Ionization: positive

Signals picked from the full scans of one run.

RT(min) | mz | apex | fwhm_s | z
16.85 | 720.737 | 1.4e1 | 3 | -
16.86 | 541.124 | 5.8e1 | 5 | 1
16.86 | 550.532 | 4.9e1 | 8 | -
16.86 | 672.617 | 2.9e1 | 5 | -
16.86 | 560.513 | 2.7e1 | 6 | -
16.86 | 525.518 | 1.9e1 | 3 | -
16.86 | 551.183 | 1.7e1 | 4 | -
16.86 | 124.090 | 1.3e1 | 5 | -
16.87 | 604.578 | 4.9e1 | 7 | -
16.87 | 644.611 | 4.0e1 | 4 | -
16.87 | 401.287 | 3.7e1 | 4 | -
16.87 | 526.531 | 3.5e1 | 4 | -
16.87 | 677.660 | 1.7e1 | 6 | -
16.88 | 622.612 | 5.5e1 | 11 | -
16.88 | 591.556 | 3.3e1 | 4 | -
16.88 | 579.553 | 3.3e1 | 12 | -
16.88 | 484.387 | 2.1e1 | 5 | -
16.88 | 136.021 | 2.1e1 | 4 | -
16.88 | 564.189 | 1.5e1 | 4 | -
16.88 | 511.489 | 1.2e1 | 3 | -
16.88 | 444.344 | 1.0e1 | 6 | -
16.89 | 518.452 | 2.4e1 | 5 | -
16.89 | 653.666 | 1.6e1 | 5 | -
16.90 | 414.267 | 3.7e1 | 4 | -
16.90 | 633.618 | 2.9e1 | 4 | -
16.90 | 521.464 | 2.8e1 | 3 | -
16.90 | 331.211 | 1.5e1 | 5 | -
16.90 | 596.598 | 4.9e1 | 9 | -
16.90 | 632.598 | 4.8e1 | 7 | -
16.90 | 357.263 | 4.7e1 | 13 | -
16.90 | 522.495 | 4.5e1 | 5 | -
16.90 | 500.516 | 1.2e1 | 5 | -
16.90 | 105.952 | 1.2e1 | 5 | -
16.90 | 429.240 | 1.2e1 | 6 | -
16.91 | 618.587 | 5.5e1 | 5 | -
16.91 | 588.547 | 4.0e1 | 5 | -
16.91 | 676.655 | 3.4e1 | 9 | -
16.91 | 688.683 | 2.2e1 | 6 | -
16.91 | 601.552 | 1.8e1 | 4 | -
16.91 | 749.538 | 1.0e1 | 5 | -
16.92 | 604.569 | 4.7e1 | 3 | -
16.92 | 313.235 | 3.6e1 | 16 | -
16.92 | 561.497 | 2.7e1 | 5 | -
16.92 | 647.624 | 2.6e1 | 7 | -
16.92 | 625.647 | 2.0e1 | 4 | -
16.92 | 102.083 | 1.7e1 | 6 | -
16.92 | 452.400 | 1.5e1 | 4 | -
16.92 | 512.410 | 9.9e0 | 4 | -
16.93 | 524.516 | 3.9e1 | 4 | -
16.93 | 614.553 | 3.5e1 | 10 | -
16.93 | 341.263 | 2.7e1 | 7 | -
16.93 | 603.551 | 2.5e1 | 5 | -
16.93 | 589.527 | 2.3e1 | 6 | -
16.93 | 544.477 | 2.1e1 | 3 | -
16.93 | 679.692 | 1.6e1 | 6 | -
16.94 | 273.163 | 2.6e1 | 9 | -
16.94 | 537.520 | 2.4e1 | 5 | -
16.94 | 507.460 | 1.9e1 | 5 | -
16.94 | 359.234 | 1.2e1 | 5 | -
16.95 | 526.523 | 3.8e1 | 5 | -
16.95 | 385.296 | 2.9e1 | 5 | -
16.95 | 597.620 | 2.0e1 | 5 | -
16.95 | 480.448 | 1.7e1 | 9 | -
16.95 | 733.540 | 1.7e1 | 4 | -
16.95 | 619.432 | 1.6e1 | 6 | -
16.95 | 464.406 | 1.4e1 | 4 | -
16.95 | 684.631 | 2.1e1 | 5 | -
16.95 | 559.492 | 1.6e1 | 5 | -
16.96 | 660.640 | 3.4e1 | 5 | -
16.96 | 484.389 | 2.4e1 | 5 | -
16.96 | 355.279 | 2.1e1 | 5 | -
16.96 | 539.519 | 2.0e1 | 5 | -
16.96 | 712.642 | 1.7e1 | 4 | -
16.96 | 693.715 | 1.2e1 | 4 | -
16.97 | 445.310 | 3.4e1 | 4 | -
16.97 | 313.240 | 3.3e1 | 3 | -
16.97 | 609.615 | 3.2e1 | 4 | -
16.97 | 641.552 | 1.0e1 | 4 | -
16.98 | 666.676 | 2.8e1 | 4 | -
16.98 | 563.525 | 2.7e1 | 3 | -
16.98 | 521.467 | 2.6e1 | 3 | -
16.98 | 399.304 | 2.4e1 | 4 | -
16.98 | 505.440 | 2.1e1 | 9 | -
16.98 | 518.466 | 1.9e1 | 3 | -
16.99 | 568.580 | 4.6e1 | 7 | -
16.99 | 520.476 | 3.4e1 | 2 | -
16.99 | 732.742 | 1.6e1 | 4 | -
17.00 | 657.612 | 1.8e1 | 5 | -
17.00 | 361.326 | 1.7e1 | 3 | -
17.01 | 226.179 | 3.8e1 | 4 | -
17.01 | 697.642 | 2.9e1 | 5 | -
17.01 | 414.270 | 2.8e1 | 6 | -
17.01 | 392.300 | 2.5e1 | 3 | -
17.01 | 284.183 | 4.7e1 | 3 | -
17.01 | 698.647 | 3.2e1 | 6 | -
17.02 | 360.331 | 4.9e1 | 4 | -
17.02 | 511.508 | 2.7e1 | 4 | -
17.02 | 535.480 | 2.7e1 | 4 | -
17.02 | 526.426 | 2.3e1 | 9 | -
17.02 | 664.465 | 1.9e1 | 4 | -
17.02 | 261.132 | 1.5e1 | 5 | -
17.03 | 552.538 | 5.4e1 | 6 | -
17.03 | 582.598 | 4.7e1 | 4 | -
17.03 | 554.563 | 4.6e1 | 6 | -
17.03 | 574.521 | 4.1e1 | 6 | -
17.03 | 424.369 | 2.0e1 | 15 | -
17.03 | 719.538 | 1.7e1 | 6 | -
17.03 | 554.435 | 1.0e1 | 5 | -
17.04 | 642.574 | 3.1e1 | 11 | -
17.04 | 575.406 | 2.4e1 | 6 | -
17.04 | 677.472 | 2.2e1 | 4 | -
17.04 | 527.415 | 2.1e1 | 4 | -
17.04 | 625.648 | 1.8e1 | 4 | -
17.04 | 605.411 | 1.3e1 | 4 | -
17.04 | 597.487 | 1.1e1 | 3 | -
17.05 | 532.470 | 3.6e1 | 8 | -
17.05 | 577.533 | 3.2e1 | 5 | -
17.05 | 484.362 | 1.7e1 | 4 | -
17.05 | 601.552 | 1.6e1 | 3 | -
17.05 | 720.723 | 1.5e1 | 3 | -
17.06 | 536.507 | 5.5e1 | 14 | 1
17.06 | 540.548 | 5.4e1 | 5 | -
17.06 | 628.569 | 4.4e1 | 3 | -
17.06 | 614.552 | 3.7e1 | 5 | -
17.06 | 512.510 | 3.6e1 | 6 | -
17.06 | 688.664 | 3.3e1 | 10 | -
17.06 | 508.478 | 3.3e1 | 8 | -
17.06 | 672.643 | 3.2e1 | 4 | -
17.06 | 498.494 | 2.8e1 | 7 | -
17.06 | 626.640 | 2.5e1 | 5 | -
17.06 | 129.990 | 1.9e1 | 11 | -
17.06 | 585.514 | 1.8e1 | 5 | -
17.06 | 182.186 | 5.6e1 | 6 | -
17.06 | 554.554 | 4.9e1 | 8 | -
17.06 | 574.531 | 4.7e1 | 5 | -
17.06 | 611.634 | 3.1e1 | 6 | -
17.06 | 547.500 | 2.6e1 | 7 | -
17.06 | 706.720 | 2.5e1 | 5 | -
17.07 | 624.629 | 4.9e1 | 9 | -
17.07 | 664.668 | 4.9e1 | 6 | -
17.07 | 623.624 | 4.3e1 | 11 | -
17.07 | 631.582 | 3.7e1 | 6 | -
17.07 | 102.089 | 2.2e1 | 7 | -
17.07 | 420.317 | 1.9e1 | 5 | -
17.08 | 576.543 | 5.5e1 | 33 | -
17.08 | 562.532 | 5.3e1 | 7 | -
17.08 | 658.615 | 4.9e1 | 9 | -
17.08 | 579.559 | 4.5e1 | 5 | -
17.08 | 522.491 | 4.2e1 | 12 | -
17.08 | 567.563 | 4.0e1 | 6 | -
17.08 | 584.602 | 3.4e1 | 7 | -
17.08 | 530.448 | 2.2e1 | 3 | -
17.08 | 111.017 | 1.9e1 | 9 | -
17.08 | 514.523 | 1.8e1 | 5 | -
17.08 | 149.019 | 1.4e1 | 3 | -
17.08 | 719.735 | 1.3e1 | 5 | -
17.08 | 732.738 | 1.1e1 | 7 | -
17.09 | 638.640 | 4.8e1 | 5 | -
17.09 | 674.648 | 4.8e1 | 37 | -
17.09 | 702.663 | 3.5e1 | 8 | -
17.09 | 559.478 | 3.0e1 | 3 | -
17.09 | 537.505 | 2.9e1 | 6 | -
17.09 | 716.690 | 2.3e1 | 3 | -
17.09 | 493.443 | 2.1e1 | 9 | -
17.09 | 158.962 | 1.7e1 | 4 | -
17.09 | 485.376 | 1.7e1 | 6 | -
17.09 | 725.666 | 1.3e1 | 3 | -
17.10 | 662.650 | 5.4e1 | 10 | -
17.10 | 600.535 | 4.4e1 | 8 | -
17.10 | 496.469 | 4.1e1 | 7 | -
17.10 | 535.494 | 2.9e1 | 3 | -
17.10 | 341.261 | 2.8e1 | 6 | -
17.10 | 543.454 | 2.6e1 | 8 | -
17.11 | 538.523 | 5.6e1 | 17 | -
17.11 | 595.582 | 5.2e1 | 5 | -
17.11 | 443.333 | 5.0e1 | 8 | -
17.11 | 619.588 | 4.6e1 | 8 | -
17.11 | 676.665 | 4.2e1 | 2 | -
17.11 | 645.602 | 3.7e1 | 7 | -
17.11 | 718.700 | 3.2e1 | 4 | -
17.11 | 103.957 | 2.7e1 | 11 | -
17.11 | 494.467 | 2.5e1 | 5 | -
17.11 | 680.692 | 2.5e1 | 5 | -
17.11 | 491.426 | 2.2e1 | 4 | -
17.11 | 273.168 | 2.0e1 | 5 | -
17.11 | 380.336 | 1.7e1 | 5 | -
17.12 | 540.538 | 4.9e1 | 4 | -
17.12 | 510.491 | 4.7e1 | 8 | -
17.12 | 102.128 | 3.6e1 | 12 | -
17.12 | 546.491 | 3.5e1 | 6 | -
17.12 | 521.487 | 2.8e1 | 4 | -
17.12 | 626.535 | 2.7e1 | 3 | -
17.12 | 129.988 | 2.6e1 | 7 | -
17.12 | 718.718 | 2.4e1 | 9 | -
17.12 | 480.449 | 2.2e1 | 5 | -
17.12 | 226.953 | 1.7e1 | 5 | -
17.12 | 694.723 | 1.7e1 | 5 | -
17.12 | 642.585 | 3.3e1 | 5 | -
17.12 | 621.451 | 2.6e1 | 4 | -
17.12 | 555.560 | 2.5e1 | 6 | -
17.13 | 588.536 | 4.5e1 | 5 | -
17.13 | 522.485 | 4.5e1 | 6 | -
17.13 | 611.621 | 3.5e1 | 8 | -
17.13 | 549.511 | 3.4e1 | 13 | -
17.13 | 577.545 | 3.3e1 | 8 | -
17.13 | 675.644 | 2.0e1 | 4 | -
17.13 | 105.955 | 1.7e1 | 4 | -
17.13 | 440.382 | 1.5e1 | 8 | -
17.14 | 676.658 | 4.9e1 | 6 | -
17.14 | 534.488 | 4.1e1 | 4 | -
17.14 | 565.533 | 3.9e1 | 4 | -
17.14 | 549.503 | 3.4e1 | 4 | -
17.14 | 539.537 | 3.1e1 | 3 | -
17.14 | 371.279 | 2.6e1 | 5 | -
17.14 | 575.396 | 2.5e1 | 5 | -
17.14 | 507.464 | 2.4e1 | 4 | -
17.14 | 442.298 | 1.7e1 | 7 | -
17.15 | 526.525 | 4.1e1 | 3 | -
17.15 | 385.292 | 4.1e1 | 14 | -
17.15 | 487.364 | 4.1e1 | 10 | -
17.15 | 702.682 | 3.5e1 | 5 | -
17.15 | 652.671 | 3.5e1 | 3 | -
17.15 | 551.524 | 3.4e1 | 12 | -
17.15 | 733.534 | 2.9e1 | 4 | -
17.15 | 327.244 | 2.0e1 | 6 | -
17.16 | 603.550 | 3.3e1 | 5 | -
17.16 | 537.514 | 3.2e1 | 4 | -
17.16 | 663.652 | 2.4e1 | 7 | -
17.16 | 671.616 | 2.1e1 | 6 | -
17.16 | 102.091 | 2.0e1 | 5 | -
17.17 | 663.666 | 2.7e1 | 4 | -
17.17 | 499.483 | 1.6e1 | 5 | -
17.17 | 731.483 | 2.9e1 | 6 | -
17.17 | 659.629 | 2.4e1 | 7 | -
17.17 | 705.509 | 2.2e1 | 8 | -
17.17 | 447.344 | 1.0e1 | 4 | -
17.18 | 588.544 | 5.6e1 | 5 | -
17.18 | 602.558 | 5.5e1 | 8 | -
17.18 | 526.530 | 4.4e1 | 7 | -
17.18 | 512.512 | 3.2e1 | 4 | -
17.18 | 570.470 | 3.1e1 | 10 | -
17.18 | 666.689 | 3.0e1 | 4 | -
17.18 | 371.269 | 2.9e1 | 3 | -
17.18 | 665.669 | 2.4e1 | 9 | -
17.18 | 643.587 | 2.1e1 | 3 | -
17.18 | 490.426 | 1.4e1 | 4 | -
17.19 | 844.634 | 4.5e1 | 7 | -
17.19 | 733.526 | 3.5e1 | 4 | -
17.19 | 722.516 | 3.3e1 | 5 | -
17.19 | 102.126 | 3.1e1 | 8 | -
17.19 | 438.377 | 1.9e1 | 3 | -
17.19 | 732.717 | 1.7e1 | 7 | -
17.19 | 1371.947 | 1.6e1 | 5 | -
17.20 | 487.357 | 4.8e1 | 7 | -
17.20 | 540.547 | 4.0e1 | 4 | -
17.20 | 534.495 | 3.8e1 | 3 | -
17.20 | 419.317 | 3.8e1 | 4 | -
17.20 | 1348.865 | 3.6e1 | 3 | -
17.20 | 508.478 | 3.5e1 | 7 | -
17.20 | 721.497 | 3.3e1 | 8 | -
17.20 | 512.506 | 3.2e1 | 5 | -
17.20 | 313.234 | 3.1e1 | 4 | -
17.20 | 473.345 | 2.6e1 | 4 | -
17.20 | 484.380 | 1.9e1 | 11 | -
17.20 | 250.174 | 1.6e1 | 5 | -
17.20 | 446.293 | 1.0e1 | 5 | -
17.21 | 664.653 | 5.0e1 | 8 | -
17.21 | 522.495 | 4.7e1 | 8 | -
17.21 | 553.548 | 3.2e1 | 9 | -
17.22 | 443.325 | 5.2e1 | 16 | -
17.22 | 531.390 | 3.9e1 | 3 | -
17.22 | 591.549 | 3.2e1 | 6 | -
17.22 | 703.416 | 2.3e1 | 4 | -
17.23 | 560.515 | 3.7e1 | 3 | -
17.23 | 704.693 | 3.2e1 | 8 | -
17.23 | 670.608 | 3.1e1 | 5 | -
17.23 | 129.987 | 2.7e1 | 7 | -
17.23 | 540.530 | 5.7e1 | 4 | -
17.23 | 401.285 | 5.3e1 | 11 | -
17.23 | 656.606 | 3.3e1 | 6 | -
17.23 | 645.603 | 2.8e1 | 4 | -
17.23 | 689.676 | 2.2e1 | 7 | -
17.23 | 529.438 | 1.9e1 | 5 | -
17.23 | 515.419 | 1.6e1 | 4 | -
17.24 | 562.521 | 5.2e1 | 8 | -
17.24 | 614.542 | 4.8e1 | 4 | -
17.24 | 617.570 | 3.5e1 | 9 | -
17.24 | 583.595 | 3.4e1 | 4 | -
17.24 | 539.520 | 3.4e1 | 4 | -
17.24 | 651.647 | 2.7e1 | 8 | -
17.24 | 675.667 | 2.4e1 | 4 | -
17.24 | 495.458 | 1.7e1 | 6 | -
17.24 | 573.502 | 1.6e1 | 4 | -
17.24 | 359.237 | 1.2e1 | 9 | -
17.25 | 630.590 | 5.2e1 | 8 | -
17.25 | 621.612 | 4.8e1 | 22 | -
17.25 | 624.631 | 4.7e1 | 4 | -
17.25 | 217.104 | 4.1e1 | 14 | -
17.25 | 385.285 | 4.0e1 | 5 | -
17.25 | 339.341 | 3.9e1 | 11 | -
17.25 | 444.329 | 2.0e1 | 3 | -
17.25 | 514.528 | 1.9e1 | 8 | -
17.25 | 497.476 | 1.7e1 | 4 | -
17.26 | 630.581 | 5.4e1 | 4 | -
17.26 | 526.422 | 3.9e1 | 6 | -
17.26 | 649.646 | 3.1e1 | 5 | -
17.26 | 541.438 | 1.8e1 | 3 | -
17.26 | 112.086 | 1.4e1 | 4 | -
17.27 | 524.512 | 5.2e1 | 14 | -
17.27 | 642.586 | 4.2e1 | 11 | -
17.27 | 530.467 | 2.1e1 | 6 | -
17.27 | 665.650 | 1.9e1 | 6 | -
17.27 | 483.450 | 1.3e1 | 3 | -
17.27 | 715.179 | 1.2e1 | 4 | -
17.28 | 672.632 | 4.6e1 | 7 | -
17.28 | 676.658 | 4.1e1 | 3 | -
17.28 | 647.619 | 3.8e1 | 8 | -
17.28 | 482.454 | 2.7e1 | 3 | -
17.28 | 359.222 | 1.9e1 | 5 | -
17.28 | 149.025 | 1.1e1 | 5 | -
17.28 | 487.353 | 4.0e1 | 8 | -
17.28 | 684.192 | 3.9e1 | 3 | -
17.28 | 577.542 | 3.9e1 | 7 | -
17.28 | 670.615 | 3.8e1 | 7 | -
17.28 | 597.606 | 3.0e1 | 4 | -
17.28 | 682.610 | 2.2e1 | 4 | -
17.29 | 609.607 | 4.8e1 | 12 | -
17.29 | 560.505 | 3.9e1 | 8 | -
17.29 | 666.669 | 3.7e1 | 7 | -
17.29 | 546.487 | 3.4e1 | 4 | -
17.29 | 518.465 | 3.0e1 | 9 | -
17.29 | 698.214 | 2.9e1 | 7 | -
17.29 | 102.088 | 2.4e1 | 4 | -
17.30 | 619.599 | 3.5e1 | 11 | -
17.30 | 355.278 | 3.5e1 | 9 | -
17.30 | 688.669 | 3.4e1 | 10 | -
17.30 | 498.486 | 3.0e1 | 5 | -
17.30 | 494.450 | 2.6e1 | 4 | -
17.30 | 529.431 | 2.4e1 | 5 | -
17.31 | 663.664 | 3.8e1 | 4 | -
17.31 | 678.686 | 3.6e1 | 5 | -
17.31 | 569.580 | 2.7e1 | 6 | -
17.31 | 265.958 | 2.6e1 | 9 | -
17.31 | 631.589 | 2.3e1 | 3 | -
17.31 | 545.464 | 2.1e1 | 6 | -
17.31 | 601.534 | 1.8e1 | 3 | -
17.32 | 588.538 | 5.4e1 | 12 | -
17.32 | 603.549 | 3.0e1 | 9 | -
17.32 | 517.440 | 1.8e1 | 5 | -
17.33 | 664.652 | 5.5e1 | 9 | -
17.33 | 605.579 | 3.8e1 | 3 | -
17.33 | 486.493 | 1.4e1 | 6 | -
17.33 | 638.642 | 4.9e1 | 6 | -
17.33 | 635.620 | 4.4e1 | 3 | -
17.33 | 591.561 | 4.2e1 | 10 | -
17.33 | 623.617 | 4.1e1 | 4 | -
17.33 | 510.502 | 4.1e1 | 8 | -
17.33 | 645.596 | 3.5e1 | 8 | -
17.33 | 563.525 | 3.1e1 | 11 | -
17.33 | 549.507 | 2.9e1 | 7 | -
17.33 | 572.488 | 2.7e1 | 4 | -
17.34 | 660.638 | 5.4e1 | 11 | 1
17.34 | 676.662 | 3.9e1 | 3 | -
17.34 | 217.102 | 3.5e1 | 6 | -
17.34 | 691.692 | 2.2e1 | 8 | -
17.34 | 484.373 | 2.1e1 | 5 | -
17.35 | 660.626 | 5.7e1 | 14 | -
17.35 | 652.667 | 4.6e1 | 15 | -
17.35 | 146.981 | 4.3e1 | 8 | -
17.35 | 579.561 | 4.1e1 | 12 | -
17.35 | 691.499 | 3.5e1 | 6 | -
17.35 | 565.548 | 3.4e1 | 8 | -
17.35 | 686.645 | 3.2e1 | 4 | -
17.35 | 611.630 | 3.1e1 | 4 | -
17.35 | 647.609 | 3.0e1 | 3 | -
17.35 | 492.455 | 2.5e1 | 4 | -
17.35 | 499.393 | 9.1e0 | 8 | -
17.36 | 621.600 | 4.2e1 | 4 | -
17.36 | 443.326 | 4.1e1 | 9 | -
17.36 | 597.597 | 3.8e1 | 4 | -
17.36 | 539.530 | 3.5e1 | 14 | -
17.36 | 664.468 | 2.5e1 | 6 | -
17.36 | 511.499 | 2.2e1 | 4 | -
17.36 | 467.407 | 1.7e1 | 6 | -
17.36 | 748.545 | 1.2e1 | 4 | -
17.36 | 393.292 | 1.2e1 | 4 | -
17.37 | 602.556 | 5.5e1 | 4 | -
17.37 | 666.682 | 3.9e1 | 12 | -
17.37 | 619.572 | 3.6e1 | 4 | -
17.37 | 429.311 | 3.6e1 | 5 | -
17.37 | 508.479 | 3.4e1 | 6 | -
17.37 | 520.478 | 3.2e1 | 5 | -
17.37 | 129.985 | 2.8e1 | 11 | -
17.37 | 528.543 | 1.7e1 | 4 | -
17.37 | 702.532 | 1.3e1 | 6 | -
17.37 | 715.190 | 1.3e1 | 4 | -
17.38 | 534.496 | 4.4e1 | 5 | -
17.38 | 690.677 | 3.9e1 | 10 | -
17.38 | 617.576 | 2.5e1 | 4 | -
17.38 | 573.505 | 2.3e1 | 5 | -
